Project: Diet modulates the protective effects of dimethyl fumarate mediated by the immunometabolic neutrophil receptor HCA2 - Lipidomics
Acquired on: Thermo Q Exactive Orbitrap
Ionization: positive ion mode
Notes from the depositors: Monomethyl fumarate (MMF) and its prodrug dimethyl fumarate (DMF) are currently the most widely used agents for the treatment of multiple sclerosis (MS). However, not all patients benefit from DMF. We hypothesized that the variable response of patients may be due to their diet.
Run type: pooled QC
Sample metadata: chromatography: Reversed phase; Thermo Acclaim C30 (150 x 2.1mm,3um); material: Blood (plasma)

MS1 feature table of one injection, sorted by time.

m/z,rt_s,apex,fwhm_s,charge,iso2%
403.183,109,3.7e5,10,-,-
900.068,109,2.5e5,21,2,-
388.303,109,2.3e5,10,-,-
845.858,109,2.1e5,26,1,-
540.362,111,5.9e5,12,1,-
355.260,111,3.9e5,12,1,-
394.292,111,3.5e5,10,-,-
922.587,111,3.3e5,28,-,-
370.292,112,1.2e6,11,1,-
337.232,112,3.6e5,12,-,-
466.289,115,7.1e5,13,1,-
878.562,115,4.6e5,22,-,-
834.536,116,4.9e5,35,2,-
534.315,116,3.9e5,14,-,-
635.744,116,2.4e5,37,-,-
335.216,118,2.3e6,11,1,-
351.190,118,1.4e6,11,1,8
768.197,118,5.8e5,14,1,68
679.434,118,4.3e5,34,-,-
413.284,118,4.1e5,11,1,-
415.201,118,3.2e5,11,-,-
439.274,120,2.8e6,10,-,-
396.307,120,4.2e5,10,-,-
766.199,120,3.7e5,14,1,-
318.238,120,2.6e5,30,-,-
790.510,120,2.5e5,19,-,-
478.318,123,2.2e5,11,-,-
305.245,127,5.6e5,10,1,-
536.331,127,4.7e5,13,-,-
680.439,127,3.7e5,27,-,-
716.374,127,2.5e5,9,1,-
757.958,127,2.3e5,6,-,-
734.970,127,2.1e5,24,-,-
514.288,129,5.0e5,13,1,-
936.581,129,2.5e5,11,-,-
651.091,129,2.2e5,6,-,-
455.270,131,1.2e7,9,1,5
372.308,131,3.7e6,11,1,-
564.302,131,3.0e6,11,1,-
394.329,131,1.9e6,11,1,-
505.229,131,8.3e5,11,1,-
580.276,131,7.8e5,11,1,-
588.302,131,5.0e5,12,-,-
524.310,131,4.7e5,9,-,-
756.953,131,2.8e5,10,-,-
947.335,133,4.1e5,9,-,-
389.970,133,3.8e5,39,-,-
857.554,133,2.8e5,30,-,-
636.080,133,2.8e5,13,-,-
480.306,133,2.5e5,13,-,-
492.306,134,1.5e6,21,1,-
722.704,134,6.0e5,8,-,-
859.031,134,4.7e5,16,-,-
915.320,134,4.3e5,10,-,-
804.483,134,3.9e5,11,-,-
705.445,134,3.9e5,10,-,-
700.690,134,3.5e5,8,2,-
422.323,134,3.2e5,11,-,-
883.544,134,3.1e5,12,-,-
383.201,134,3.1e5,8,-,-
393.306,134,2.9e5,8,-,-
540.303,136,6.5e6,13,1,-
739.492,136,2.1e6,16,1,-
556.277,136,1.6e6,10,1,25
826.523,136,7.1e5,13,-,-
947.586,136,6.9e5,8,-,-
722.955,136,6.3e5,10,2,-
755.466,136,5.7e5,14,-,-
848.507,136,5.5e5,12,-,-
361.271,136,4.9e5,13,-,-
870.288,136,4.0e5,14,-,-
837.521,136,3.5e5,12,-,-
450.295,139,4.3e6,12,-,-
431.214,139,3.9e6,11,1,-
506.261,139,3.7e6,13,1,-
957.587,139,2.5e6,9,1,-
481.230,139,2.3e6,13,1,-
935.607,139,2.2e6,9,-,-
500.310,139,1.4e6,11,-,-
1007.600,139,1.4e6,8,1,-
471.264,139,1.3e6,9,-,-
621.299,139,1.3e6,9,-,-
835.288,139,8.3e5,8,-,-
856.548,139,8.1e5,13,-,-
892.807,139,7.9e5,8,-,-
643.282,139,7.4e5,7,-,-
870.038,139,6.5e5,11,-,-
936.077,139,5.4e5,10,-,-
904.064,139,4.8e5,12,-,-
969.598,139,4.4e5,14,-,-
983.602,141,2.4e6,9,1,-
398.324,141,1.8e6,12,1,-
603.289,141,1.7e6,9,-,-
506.322,141,1.3e6,12,-,-
898.555,141,8.5e5,7,-,-
946.579,141,5.0e5,9,-,-
516.303,143,1.2e7,11,1,-
1057.617,143,3.0e6,9,1,-
532.277,143,3.0e6,14,-,-
1033.618,143,2.3e6,8,-,-
961.622,143,2.3e6,9,1,-
987.636,146,7.9e6,9,1,-
1083.632,146,6.1e6,9,-,-
476.311,146,4.9e6,12,-,-
606.292,146,4.2e6,11,1,-
1009.617,146,4.1e6,9,1,-
1011.633,146,3.3e6,11,1,-
457.229,146,3.1e6,8,-,-
924.820,146,1.6e6,13,-,-
899.900,146,1.6e6,6,-,-
884.217,146,1.4e6,11,-,-
1135.665,147,1.1e7,12,1,-
1035.634,147,1.1e7,9,1,-
1133.647,147,7.9e6,9,1,-
512.332,147,7.0e6,13,-,-
1059.633,147,6.5e6,20,1,-
550.326,147,5.1e6,12,1,-
840.862,147,2.0e6,11,-,-
582.292,150,3.7e6,12,-,-
526.290,150,2.3e6,9,-,-
913.232,150,1.7e6,12,-,-
1604.976,157,7.4e6,13,1,-
854.532,157,2.5e6,28,-,-
1078.626,159,9.7e6,14,1,-
1558.995,159,6.1e6,8,1,-
942.583,159,2.4e6,16,-,-
520.378,161,1.1e7,18,-,-
1001.651,161,6.9e6,10,-,-
337.271,161,2.5e6,7,-,-
482.321,163,1.3e7,15,-,-
1580.978,163,8.6e6,12,1,-
1077.621,163,7.1e6,21,-,-
997.618,163,2.5e6,7,-,-
478.289,164,8.9e6,10,1,-
974.598,164,6.7e6,7,1,-
1062.150,164,4.1e6,7,-,-
1321.814,164,4.1e6,7,-,-
483.245,166,1.2e7,11,1,-
558.292,166,6.6e6,19,1,23
399.207,166,3.8e6,9,-,-
536.295,166,9.6e5,9,-,-
1111.659,168,3.3e6,7,1,-
1027.664,168,2.2e6,6,-,-
904.062,168,1.8e6,16,-,-
508.336,169,1.3e7,12,1,-
789.245,169,2.9e6,16,2,-
800.252,169,2.6e6,18,2,-
689.937,169,2.2e6,19,-,-
822.263,169,2.1e6,12,-,-
767.232,172,4.6e6,17,-,-
778.489,172,4.3e6,12,-,-
800.501,172,3.9e6,16,-,-
944.259,172,3.7e6,24,-,-
973.609,172,3.5e6,15,-,-
811.258,172,2.9e6,14,-,-
914.819,172,2.5e6,17,-,-
745.973,172,2.2e6,12,-,-
893.555,172,2.0e6,16,-,-
757.483,172,2.0e6,13,-,-
1075.660,172,2.0e6,8,-,-
718.129,172,1.8e6,12,-,-
782.160,172,1.8e6,11,-,-
834.851,172,1.6e6,12,-,-
767.150,172,1.4e6,12,-,-
400.339,173,5.1e6,11,1,-
701.193,173,2.8e6,24,-,-
659.092,173,2.5e6,12,3,-
688.443,173,2.3e6,14,-,-
822.014,173,2.1e6,16,2,-
894.222,173,2.0e6,12,-,-
778.991,173,1.8e6,12,-,-
778.740,173,1.8e6,14,-,-
949.591,173,1.7e6,7,-,-
1002.135,173,1.7e6,12,-,-
534.292,176,7.1e6,13,-,-
756.226,176,5.7e6,24,-,-
734.213,176,5.0e6,12,-,-
972.605,176,4.3e6,16,3,-
528.341,176,4.0e6,19,-,-
930.258,176,3.8e6,17,-,-
915.582,176,3.8e6,24,-,-
712.200,176,3.3e6,16,2,-
767.986,176,2.9e6,11,-,-
711.949,176,2.8e6,21,2,-
644.417,176,2.8e6,12,3,-
744.967,176,2.8e6,14,-,-
689.112,176,2.8e6,11,-,-
788.994,176,2.7e6,15,-,-
1092.698,176,2.5e6,11,-,-
1114.681,176,2.3e6,11,-,-
584.307,176,2.2e6,12,-,-
703.452,176,2.2e6,14,-,-
723.960,176,2.0e6,20,-,-
724.716,176,2.0e6,11,-,-
958.109,176,2.0e6,11,-,-
1137.677,176,1.9e6,11,-,-
979.620,176,1.6e6,12,-,-
1003.295,176,1.3e6,11,-,-
608.307,176,1.1e6,17,-,-
899.229,180,1.3e7,21,3,-
